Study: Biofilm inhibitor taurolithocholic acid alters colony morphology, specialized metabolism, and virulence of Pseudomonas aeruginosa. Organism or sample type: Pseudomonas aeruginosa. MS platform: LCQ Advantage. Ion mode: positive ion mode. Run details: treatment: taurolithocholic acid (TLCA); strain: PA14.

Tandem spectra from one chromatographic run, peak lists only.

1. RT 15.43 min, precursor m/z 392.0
++++ >50% at m/z 149.0; 166.7; 278.8.
+++ 15-50% at m/z 260.5.
++ 4-15% at m/z 163.0; 277.9.
+ <4% at m/z 112.6; 150.1; 167.9; 258.7; 259.6; 279.8.

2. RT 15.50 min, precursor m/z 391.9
++++ >50% at m/z 149.0; 278.7.
+++ 15-50% at m/z 166.8; 260.5.
++ 4-15% at m/z 180.7; 279.8.
+ <4% at m/z 112.7; 163.0; 259.2.

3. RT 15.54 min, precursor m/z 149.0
++++ >50% at m/z 116.6.
+++ 15-50% at m/z 134.5.
++ 4-15% at m/z 93.0; 115.5; 129.7.
+ <4% at m/z 133.7; 147.2.

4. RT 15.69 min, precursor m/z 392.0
++++ >50% at m/z 149.0; 166.8; 278.7.
+++ 15-50% at m/z 260.5.
++ 4-15% at m/z 112.7.
+ <4% at m/z 180.8; 279.6.

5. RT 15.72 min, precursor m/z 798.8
++++ >50% at m/z 496.9; 606.8; 685.0; 784.8.
+++ 15-50% at m/z 340.9; 408.0; 413.0; 530.2; 584.9; 683.1.
++ 4-15% at m/z 619.5.
+ <4% at m/z 798.4.

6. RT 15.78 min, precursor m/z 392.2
++++ >50% at m/z 149.0; 166.8; 278.8.
+++ 15-50% at m/z 260.5.
++ 4-15% at m/z 150.0; 162.9; 278.1; 279.7.
+ <4% at m/z 112.7; 120.7; 180.7; 259.6.

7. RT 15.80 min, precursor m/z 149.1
++++ >50% at m/z 116.6.
++ 4-15% at m/z 102.6; 115.1; 119.0; 120.9; 129.9; 134.0; 134.8; 149.2.
+ <4% at m/z 133.2.

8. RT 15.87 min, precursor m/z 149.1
++++ >50% at m/z 116.6.
+++ 15-50% at m/z 120.7; 129.8; 134.5.
++ 4-15% at m/z 88.0; 133.2.

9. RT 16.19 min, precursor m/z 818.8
++++ >50% at m/z 391.1; 743.5.
+++ 15-50% at m/z 571.1; 577.2; 675.8; 677.4; 678.3; 685.4; 707.1; 818.7.
++ 4-15% at m/z 429.2; 616.9; 734.3; 771.7.

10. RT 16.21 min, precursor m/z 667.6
++++ >50% at m/z 549.3.
+++ 15-50% at m/z 648.0.
++ 4-15% at m/z 263.5; 333.1; 622.4; 629.1.

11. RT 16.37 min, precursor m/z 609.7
++++ >50% at m/z 354.9.
+++ 15-50% at m/z 284.8; 370.7; 493.2.
++ 4-15% at m/z 238.9; 266.7; 271.0; 298.8; 386.7; 400.8; 474.1; 491.0; 505.2; 539.4; 566.3; 609.4; 610.1.
+ <4% at m/z 336.0.

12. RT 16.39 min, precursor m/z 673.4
++++ >50% at m/z 503.0; 527.2.
+++ 15-50% at m/z 315.0; 381.1; 673.1.
++ 4-15% at m/z 284.7; 286.0; 453.9; 464.5; 468.9; 526.6; 543.5; 558.2; 613.8; 615.5; 635.8; 655.2.
+ <4% at m/z 425.4.

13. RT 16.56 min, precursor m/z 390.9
++++ >50% at m/z 149.0; 278.7.
+++ 15-50% at m/z 166.7; 260.5.
++ 4-15% at m/z 112.6; 162.9.
+ <4% at m/z 180.7.

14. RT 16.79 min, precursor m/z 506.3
++++ >50% at m/z 420.2; 459.6; 463.0; 476.8.
+++ 15-50% at m/z 334.6; 372.6; 419.4; 450.0; 468.2; 487.4.
++ 4-15% at m/z 409.0; 460.6; 485.1.

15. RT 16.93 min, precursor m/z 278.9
++++ >50% at m/z 148.8; 166.8; 204.6.
+++ 15-50% at m/z 151.6; 260.0.
++ 4-15% at m/z 99.9; 119.9; 152.7; 164.7; 242.5; 261.0; 268.8.

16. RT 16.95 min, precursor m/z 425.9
++++ >50% at m/z 345.5; 395.1; 407.1.
+++ 15-50% at m/z 133.7; 147.9; 331.3; 346.2; 371.4; 393.4; 407.9; 426.0.
++ 4-15% at m/z 391.9.
+ <4% at m/z 409.3.

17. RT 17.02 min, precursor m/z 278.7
++++ >50% at m/z 149.0; 166.8; 204.7; 237.0.
+++ 15-50% at m/z 119.9; 151.8; 162.0; 162.9; 245.8.
++ 4-15% at m/z 203.9; 264.5.

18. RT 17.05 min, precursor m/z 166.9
++++ >50% at m/z 149.0.
+++ 15-50% at m/z 120.0; 162.9.
++ 4-15% at m/z 106.5.
+ <4% at m/z 73.8; 134.6; 151.7; 152.6.

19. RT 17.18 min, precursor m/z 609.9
++++ >50% at m/z 354.8.
+++ 15-50% at m/z 284.6; 298.4.
++ 4-15% at m/z 246.9; 267.1; 269.0; 280.7; 283.2; 370.6; 386.6; 415.2; 506.4; 519.3; 528.5; 538.7; 541.3; 562.6.
+ <4% at m/z 238.8.

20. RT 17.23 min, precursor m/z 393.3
++++ >50% at m/z 149.0; 150.0; 279.8.
+++ 15-50% at m/z 150.9; 166.8; 167.8; 168.8; 261.8; 278.8; 280.8.
++ 4-15% at m/z 112.8; 182.7; 259.3; 260.5; 262.8; 307.9; 352.8; 393.2.

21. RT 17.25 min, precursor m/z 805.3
++++ >50% at m/z 413.0; 414.2.
+++ 15-50% at m/z 758.9; 774.0.
++ 4-15% at m/z 335.8; 538.3; 633.0; 665.9; 702.3; 761.9; 766.1; 775.7.
+ <4% at m/z 334.3; 591.4; 602.0; 606.3.

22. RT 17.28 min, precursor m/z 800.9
++++ >50% at m/z 655.1; 701.1; 747.6; 782.3; 801.2.
+++ 15-50% at m/z 354.5; 378.8; 442.8; 516.8; 575.6; 652.1; 740.1.
++ 4-15% at m/z 638.4; 736.8; 755.5; 757.2.

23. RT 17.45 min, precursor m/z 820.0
++++ >50% at m/z 401.9; 481.0; 521.7; 694.6; 772.4; 816.6.
+++ 15-50% at m/z 493.3; 594.5; 695.2; 792.6; 802.3; 803.2; 815.8; 818.3.
++ 4-15% at m/z 428.9; 752.6; 761.2; 791.4.

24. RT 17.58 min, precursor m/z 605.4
++++ >50% at m/z 493.3; 595.0.
+++ 15-50% at m/z 549.3.
++ 4-15% at m/z 194.7; 353.4; 354.1; 362.5; 369.5; 410.2; 418.7; 425.6; 437.2; 446.8; 464.3; 483.1; 523.4; 595.9; 605.0.

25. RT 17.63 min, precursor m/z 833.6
++++ >50% at m/z 354.9.
+++ 15-50% at m/z 280.8; 355.8; 360.6; 489.2; 672.9; 778.4; 833.7.
++ 4-15% at m/z 251.4; 299.7; 385.4; 564.9; 576.8; 578.1; 629.0; 712.9; 719.6; 786.9.

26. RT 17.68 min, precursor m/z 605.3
++++ >50% at m/z 549.4; 595.0.
+++ 15-50% at m/z 313.4; 410.0; 425.5; 493.2.
++ 4-15% at m/z 306.7; 322.4; 369.3; 418.4; 424.4; 437.2; 457.8; 464.3; 478.5; 483.3; 589.6; 596.0.

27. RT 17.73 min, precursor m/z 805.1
++++ >50% at m/z 413.1; 414.1.
++ 4-15% at m/z 366.5; 412.4; 417.5; 591.0; 707.7; 741.5.
+ <4% at m/z 328.9; 461.7.

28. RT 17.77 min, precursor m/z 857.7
++++ >50% at m/z 480.8; 659.4; 694.3; 707.3; 708.9; 843.1; 856.0.
+++ 15-50% at m/z 334.5; 335.9; 353.8; 448.3; 465.7; 628.2; 708.0; 712.9; 727.5; 736.1; 757.1.

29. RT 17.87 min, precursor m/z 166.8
++++ >50% at m/z 149.0.
+++ 15-50% at m/z 120.0.
++ 4-15% at m/z 134.9; 152.3.
+ <4% at m/z 113.0; 163.0; 166.5.

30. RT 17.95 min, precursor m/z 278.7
++++ >50% at m/z 148.9; 166.7.
+++ 15-50% at m/z 204.6; 209.2.
++ 4-15% at m/z 82.1; 149.6; 165.5; 178.9; 232.7; 254.4; 259.7; 264.7.
+ <4% at m/z 246.1.

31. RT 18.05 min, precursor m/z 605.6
++++ >50% at m/z 595.0.
+++ 15-50% at m/z 306.3; 464.1; 477.9; 484.4; 493.2; 514.1; 549.2; 596.1.
++ 4-15% at m/z 214.6; 279.7; 310.3; 362.4; 369.7; 384.5; 426.2; 427.3; 437.2.

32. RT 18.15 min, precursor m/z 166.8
++++ >50% at m/z 148.9.
+++ 15-50% at m/z 120.1.
++ 4-15% at m/z 134.6; 141.5; 147.3; 152.5; 157.0; 166.4.
+ <4% at m/z 75.0; 105.1; 133.7; 150.6; 163.1.

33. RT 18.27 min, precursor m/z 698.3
++++ >50% at m/z 368.7; 616.8.
+++ 15-50% at m/z 224.8; 240.6; 259.0; 277.1; 295.2; 351.0; 405.3; 451.1; 488.9; 526.8; 552.6; 566.3; 592.9; 635.3; 652.2; 698.6.

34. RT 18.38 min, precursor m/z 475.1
++++ >50% at m/z 334.6; 352.3; 366.3.
+++ 15-50% at m/z 348.7; 362.7; 379.8; 380.6; 394.4.
++ 4-15% at m/z 222.4; 236.6; 239.7; 297.0; 316.9; 351.0; 364.9; 393.3; 397.2; 474.9.

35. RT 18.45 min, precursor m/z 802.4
++++ >50% at m/z 659.7; 697.2; 747.4; 748.0; 802.5.
+++ 15-50% at m/z 298.3; 457.6; 505.6; 685.8; 702.0; 716.6; 755.0; 784.5.
++ 4-15% at m/z 327.0; 461.9; 783.9.

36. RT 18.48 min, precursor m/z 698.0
++++ >50% at m/z 535.2.
+++ 15-50% at m/z 240.8; 333.4; 348.8; 350.8; 364.5; 475.2; 517.2; 618.1.
++ 4-15% at m/z 210.9; 276.9; 312.9; 458.8; 615.1.

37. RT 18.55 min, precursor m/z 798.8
++++ >50% at m/z 592.2; 600.2; 657.1; 687.2; 799.2.
+++ 15-50% at m/z 549.7; 641.3; 734.3; 763.3; 798.5.
++ 4-15% at m/z 651.0.

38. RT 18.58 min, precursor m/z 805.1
++++ >50% at m/z 413.1; 414.1.
++ 4-15% at m/z 301.0; 547.2; 759.3.
+ <4% at m/z 412.4; 584.9; 724.4; 762.7; 787.3.

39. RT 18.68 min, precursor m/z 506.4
++++ >50% at m/z 205.6; 270.7; 393.8; 425.5; 491.1.
+++ 15-50% at m/z 148.6; 277.2; 363.5; 365.9; 376.7; 380.4; 392.8; 439.2; 460.7; 474.8; 488.6; 495.4.
++ 4-15% at m/z 478.4.

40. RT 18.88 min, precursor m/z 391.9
++++ >50% at m/z 149.0; 278.7.
+++ 15-50% at m/z 166.8.
++ 4-15% at m/z 163.1; 260.2; 260.8.
+ <4% at m/z 112.6; 259.0; 277.3.

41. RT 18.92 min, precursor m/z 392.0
++++ >50% at m/z 149.0; 166.8; 278.7.
++ 4-15% at m/z 163.1; 180.6; 260.6.
+ <4% at m/z 112.7; 150.1; 259.7.

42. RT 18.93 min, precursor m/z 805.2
++++ >50% at m/z 413.1; 414.1.
+++ 15-50% at m/z 759.2.
++ 4-15% at m/z 366.3; 478.5; 493.0; 506.1; 644.2; 721.0; 737.1; 787.2.
+ <4% at m/z 394.6; 427.7; 475.1; 486.6; 685.3; 770.6.

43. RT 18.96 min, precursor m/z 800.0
++++ >50% at m/z 505.4; 598.2; 743.8.
+++ 15-50% at m/z 258.5; 631.8; 672.6; 698.4; 754.0; 761.3; 797.2.
++ 4-15% at m/z 562.9; 593.5; 699.7; 731.0; 780.5.

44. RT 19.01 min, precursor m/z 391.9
++++ >50% at m/z 149.0; 166.7; 278.7.
+++ 15-50% at m/z 260.5.
++ 4-15% at m/z 180.7.
+ <4% at m/z 112.5; 150.1.

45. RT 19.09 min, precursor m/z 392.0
++++ >50% at m/z 149.0; 278.8.
+++ 15-50% at m/z 166.8; 260.4.
++ 4-15% at m/z 279.8.
+ <4% at m/z 112.6; 149.8; 180.7; 277.9.

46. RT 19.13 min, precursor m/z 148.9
++++ >50% at m/z 116.7.
+++ 15-50% at m/z 122.0; 148.7.
++ 4-15% at m/z 81.1; 101.7; 115.9; 121.0; 130.7; 134.0; 134.6; 135.7.

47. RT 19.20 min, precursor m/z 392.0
++++ >50% at m/z 149.0; 278.7.
+++ 15-50% at m/z 166.7; 260.6.
++ 4-15% at m/z 163.1.
+ <4% at m/z 112.5; 150.0; 180.8; 258.0; 259.9; 279.7.

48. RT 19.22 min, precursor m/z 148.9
++++ >50% at m/z 116.6.
+++ 15-50% at m/z 129.8; 134.6.
++ 4-15% at m/z 101.9.

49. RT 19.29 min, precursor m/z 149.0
++++ >50% at m/z 116.7.
++ 4-15% at m/z 105.0; 129.8; 130.9; 133.7; 134.4.
+ <4% at m/z 115.7.

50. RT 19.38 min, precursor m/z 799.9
++++ >50% at m/z 570.2; 634.1; 752.9; 763.3.
+++ 15-50% at m/z 377.5; 426.4; 606.0; 634.7; 657.2; 688.0; 712.0; 713.1; 740.8; 754.1; 771.3; 781.3.
++ 4-15% at m/z 704.8; 719.3.

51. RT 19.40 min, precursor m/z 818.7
++++ >50% at m/z 670.7; 689.2; 789.9; 795.4; 818.5.
+++ 15-50% at m/z 413.0; 426.2; 715.3; 728.7; 765.4.
++ 4-15% at m/z 474.9; 663.4; 708.5; 816.9.

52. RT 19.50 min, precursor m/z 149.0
++++ >50% at m/z 116.7.
++ 4-15% at m/z 115.3; 116.0; 130.0; 134.5; 148.6.
+ <4% at m/z 103.8.

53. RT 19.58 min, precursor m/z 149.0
++++ >50% at m/z 116.6.
+++ 15-50% at m/z 134.6.
++ 4-15% at m/z 101.9; 120.6; 129.7; 148.9.
+ <4% at m/z 102.7; 106.8.

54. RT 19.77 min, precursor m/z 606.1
++++ >50% at m/z 425.7; 493.2; 549.2; 595.0; 596.0.
+++ 15-50% at m/z 194.8; 313.4; 334.6; 369.6; 370.6; 419.6; 426.5; 437.3; 464.0; 482.9.
++ 4-15% at m/z 372.8; 514.5; 550.3.

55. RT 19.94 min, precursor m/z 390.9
++++ >50% at m/z 149.0; 166.7; 278.7.
+++ 15-50% at m/z 260.4.
++ 4-15% at m/z 163.0; 180.8.
+ <4% at m/z 112.6; 166.1; 277.8.

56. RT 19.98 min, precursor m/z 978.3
++++ >50% at m/z 533.1; 613.3; 631.1; 960.9; 978.7.
+++ 15-50% at m/z 313.0; 374.7; 379.2; 392.8; 521.4; 561.4; 609.1; 627.1; 649.3; 663.4; 833.3; 889.7; 925.7.

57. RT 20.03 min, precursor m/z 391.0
++++ >50% at m/z 149.0; 166.8; 278.7.
++ 4-15% at m/z 180.6; 259.9; 260.6.
+ <4% at m/z 112.6; 162.9; 165.9; 259.0.

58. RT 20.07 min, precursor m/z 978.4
++++ >50% at m/z 350.9; 631.3; 645.2.
+++ 15-50% at m/z 294.8; 337.1; 369.1; 405.0; 447.2; 495.5; 563.5; 613.4; 649.5; 685.3; 793.6; 795.5; 804.5; 825.3; 978.8.

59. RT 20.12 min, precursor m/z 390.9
++++ >50% at m/z 149.0; 166.7; 278.7.
++ 4-15% at m/z 112.7; 163.0; 260.5.
+ <4% at m/z 180.7.

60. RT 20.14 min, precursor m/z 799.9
++++ >50% at m/z 340.7; 594.4; 716.1; 782.5.
+++ 15-50% at m/z 426.0; 428.8; 541.0; 686.4; 731.9; 747.6; 762.9; 792.7.
++ 4-15% at m/z 236.9; 507.0; 592.8; 596.0; 626.3; 741.1.
